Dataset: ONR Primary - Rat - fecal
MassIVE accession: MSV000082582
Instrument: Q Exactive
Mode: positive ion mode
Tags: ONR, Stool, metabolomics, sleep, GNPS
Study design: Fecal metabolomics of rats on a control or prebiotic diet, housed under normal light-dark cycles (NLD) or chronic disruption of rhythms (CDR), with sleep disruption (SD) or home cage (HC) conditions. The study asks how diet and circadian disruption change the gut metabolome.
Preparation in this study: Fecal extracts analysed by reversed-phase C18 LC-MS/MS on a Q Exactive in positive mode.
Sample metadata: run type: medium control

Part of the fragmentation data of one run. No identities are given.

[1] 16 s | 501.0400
[158.9219, 100]
[185.0419, 9]
[203.0522, 16]
[365.1052, 81]
[366.1078, 7]
[381.0790, 22]

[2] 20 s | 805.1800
[180.9750, 28]
[198.9850, 100]
[228.9956, 21]
[240.9958, 69]
[245.0509, 22]
[259.0067, 24]
[283.0057, 37]
[301.0164, 60]
[343.0276, 41]
[463.0694, 79]

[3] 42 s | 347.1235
[136.0625, 23]
[139.9610, 5]
[192.1956, 6]
[347.1283, 100]

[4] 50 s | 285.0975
[59.0265, 5]
[65.0018, 5]
[146.0598, 7]
[184.1237, 7]
[188.0705, 14]
[195.7662, 6]
[214.0990, 13]
[260.1023, 14]
[267.8829, 8]
[285.0981, 100]

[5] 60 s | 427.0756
[98.9754, 18]
[158.9966, 16]
[170.9961, 28]
[189.0069, 21]
[201.0068, 26]
[219.0177, 21]
[243.0176, 14]
[261.0280, 100]
[279.0383, 50]
[321.0491, 28]

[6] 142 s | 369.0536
[289.0965, 100]
[290.1006, 10]
[369.0540, 14]

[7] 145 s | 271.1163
[65.9398, 6]
[94.9343, 5]
[174.8994, 9]
[192.9106, 31]
[220.9061, 6]
[248.9018, 11]
[271.1158, 100]

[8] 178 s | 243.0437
[56.9652, 5]
[105.0336, 5]
[179.0017, 16]
[197.0120, 100]
[198.0152, 4]
[215.0226, 34]
[220.0276, 4]
[220.9918, 8]

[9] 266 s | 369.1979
[69.1000, 5]
[154.1227, 6]
[229.0752, 40]
[247.0853, 11]
[259.1230, 7]
[264.0364, 6]
[269.1063, 49]
[333.1746, 37]
[351.1854, 35]
[369.1955, 100]

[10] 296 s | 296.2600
[158.8449, 3]
[159.9868, 3]
[232.9279, 29]
[250.9388, 16]
[296.2556, 100]

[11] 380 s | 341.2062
[62.9822, 20]
[122.0374, 5]
[323.1959, 25]
[333.2625, 5]
[341.2068, 100]

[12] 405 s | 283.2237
[235.7297, 3]
[239.0390, 2]
[283.2242, 100]

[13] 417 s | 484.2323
[147.0808, 4]
[165.0909, 11]
[189.0909, 8]
[207.1016, 100]
[208.1044, 6]
[231.1016, 16]
[249.1119, 30]

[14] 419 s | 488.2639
[311.1657, 12]
[353.1745, 37]
[395.1849, 100]
[396.1920, 6]

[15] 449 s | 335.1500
[140.9846, 27]
[157.0156, 35]
[169.0159, 31]
[170.9949, 31]
[174.9902, 40]
[185.0103, 29]
[189.0056, 100]
[203.0213, 40]
[225.0419, 95]
[279.0893, 37]

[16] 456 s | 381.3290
[63.0702, 4]
[77.9525, 4]
[126.9744, 5]
[129.0479, 9]
[135.9713, 6]
[145.0428, 27]
[184.8884, 6]
[341.8858, 6]
[381.3290, 100]

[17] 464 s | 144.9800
[62.9294, 18]
[103.9555, 12]
[121.9661, 100]
[144.9821, 6]

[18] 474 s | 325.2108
[80.9482, 2]
[116.9716, 2]
[155.0530, 1]
[184.8890, 14]
[233.8991, 8]
[243.8852, 2]
[252.9428, 2]
[261.8955, 13]
[279.9034, 2]
[325.2112, 100]

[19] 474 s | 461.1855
[90.9768, 20]
[325.2115, 100]
[326.2137, 11]

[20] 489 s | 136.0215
[135.0663, 3]
[136.0216, 100]
[136.0617, 34]
[136.0863, 5]
[136.1123, 19]

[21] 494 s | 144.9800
[62.9294, 19]
[103.9555, 12]
[121.9661, 100]
[144.9821, 6]

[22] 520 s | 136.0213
[109.0763, 4]
[136.0217, 100]

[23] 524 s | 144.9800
[62.9294, 18]
[103.9555, 12]
[121.9661, 100]
[144.9821, 6]

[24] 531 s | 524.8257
[110.1337, 5]
[184.8888, 100]
[252.8763, 60]
[320.8646, 34]

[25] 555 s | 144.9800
[62.9294, 18]
[103.9555, 13]
[121.9660, 100]
[144.9820, 5]

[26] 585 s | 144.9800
[62.9294, 18]
[103.9555, 12]
[121.9661, 100]
[144.9820, 6]

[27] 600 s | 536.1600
[73.0470, 14]
[91.0573, 21]
[149.0448, 20]
[167.0553, 43]
[239.0947, 8]
[281.0504, 12]
[299.0610, 100]
[300.0614, 13]
[344.9764, 12]
[415.0363, 9]

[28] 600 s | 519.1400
[73.0471, 12]
[91.0573, 25]
[149.0450, 19]
[167.0552, 50]
[281.0510, 13]
[299.0613, 100]
[300.0619, 7]
[344.9768, 17]
[359.0274, 12]
[415.0382, 7]

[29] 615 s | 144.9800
[62.9294, 20]
[103.9555, 13]
[121.9660, 100]
[144.9820, 6]

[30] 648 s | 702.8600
[90.9766, 53]
[134.0407, 5]
[158.9640, 57]
[226.9516, 100]
[238.2029, 5]
[313.7634, 6]
[362.9260, 6]
[380.7722, 5]
[440.1364, 5]
[604.4498, 6]

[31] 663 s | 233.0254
[81.9696, 5]
[87.9772, 44]
[104.0083, 100]
[137.8170, 5]
[137.9579, 5]
[141.1512, 6]
[147.0145, 11]
[152.0878, 5]
[174.1284, 5]

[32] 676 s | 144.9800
[62.9294, 20]
[103.9555, 13]
[121.9660, 100]
[144.9820, 6]

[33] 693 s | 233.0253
[58.9245, 5]
[87.9768, 62]
[104.0083, 100]
[105.0037, 8]
[147.0149, 14]
[169.9129, 7]
[174.1267, 7]

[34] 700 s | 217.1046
[80.9480, 33]
[87.9769, 4]
[90.9766, 14]
[108.9496, 3]
[217.1048, 100]

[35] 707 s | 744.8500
[64.9777, 54]
[90.9765, 5]
[200.9521, 100]
[226.9509, 5]
[336.9266, 23]

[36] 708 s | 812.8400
[64.9777, 56]
[90.9766, 13]
[158.9647, 8]
[200.9521, 100]
[226.9523, 9]
[336.9262, 21]
[404.9153, 6]

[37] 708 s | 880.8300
[64.9777, 34]
[90.9766, 9]
[158.9641, 9]
[200.9521, 100]
[226.9514, 12]
[336.9276, 24]
